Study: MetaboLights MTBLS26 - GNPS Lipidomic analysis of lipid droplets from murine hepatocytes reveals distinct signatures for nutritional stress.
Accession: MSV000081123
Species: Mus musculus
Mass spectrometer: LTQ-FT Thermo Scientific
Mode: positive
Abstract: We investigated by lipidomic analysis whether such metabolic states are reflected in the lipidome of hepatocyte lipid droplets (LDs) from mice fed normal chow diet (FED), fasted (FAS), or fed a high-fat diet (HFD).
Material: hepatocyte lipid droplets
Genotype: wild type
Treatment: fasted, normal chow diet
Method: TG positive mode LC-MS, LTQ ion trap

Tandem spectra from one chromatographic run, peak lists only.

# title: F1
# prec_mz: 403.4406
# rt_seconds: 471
Peak m/z            relative abundance
=======================================
190.1031            14
265.9778            9
266.9629            36
276.9840            14
284.1672            34
318.0877            13
334.9636            100
357.1020            15
367.8368            11
385.0471            36

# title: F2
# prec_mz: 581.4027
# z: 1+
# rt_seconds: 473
Peak m/z            relative abundance
=======================================
427.7754            3
438.9084            4
439.4118            16
440.2939            100
444.8109            11
512.7333            25
546.4520            4

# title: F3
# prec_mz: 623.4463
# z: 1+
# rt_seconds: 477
Peak m/z            relative abundance
=======================================
184.0632            100
185.2282            19
466.3625            3
486.8988            14
554.7994            31

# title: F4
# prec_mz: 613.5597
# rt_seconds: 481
Peak m/z            relative abundance
=======================================
281.1635            16
314.3752            9
339.1778            10
340.2379            13
355.0680            34
356.0215            88
357.1024            61
358.0042            100
486.9392            12
544.8320            42

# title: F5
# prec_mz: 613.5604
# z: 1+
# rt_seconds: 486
Peak m/z            relative abundance
=======================================
269.1853            15
283.0468            11
355.2215            34
355.9655            49
357.0561            74
358.1398            100
373.8711            8
470.1906            8
544.7877            35
578.3718            9

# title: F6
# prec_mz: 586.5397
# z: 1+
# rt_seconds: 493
Peak m/z            relative abundance
=======================================
313.2195            100
341.4103            10
453.3032            26
459.4959            8
467.3901            32
503.7288            11
517.6815            11
519.0054            17
568.4067            9
569.2248            30

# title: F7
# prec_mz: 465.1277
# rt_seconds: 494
Peak m/z            relative abundance
=======================================
171.1436            29
260.9551            5
328.9883            13
396.8291            100
406.9129            7
419.0248            42
420.0608            11
446.1850            7
447.0788            21
448.0141            17

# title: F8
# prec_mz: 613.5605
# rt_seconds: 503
Peak m/z            relative abundance
=======================================
223.2283            18
355.1351            38
356.0403            100
357.1011            91
358.0872            95
374.0180            18
486.7189            17
544.7614            31
545.8196            22
595.5005            26

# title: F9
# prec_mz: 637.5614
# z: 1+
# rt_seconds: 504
Peak m/z            relative abundance
=======================================
271.3102            8
338.1853            14
339.3519            12
500.8022            34
503.3211            9
568.8379            100
591.5962            28
602.2795            44
602.8101            24
620.4434            43

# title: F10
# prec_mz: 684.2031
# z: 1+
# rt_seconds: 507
Peak m/z            relative abundance
=======================================
221.0504            4
267.1332            5
281.0169            4
340.9968            30
355.0911            24
428.9334            100

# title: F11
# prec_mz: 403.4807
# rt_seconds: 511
Peak m/z            relative abundance
=======================================
189.9185            15
259.0916            14
266.9747            24
277.0123            9
284.3302            25
334.8531            100
343.0138            9
356.7145            16
361.1138            14
385.2100            30

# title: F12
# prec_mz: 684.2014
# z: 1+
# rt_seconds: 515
Peak m/z            relative abundance
=======================================
267.0761            4
341.0315            32
355.1259            14
428.9469            100
444.9561            5
666.7969            5
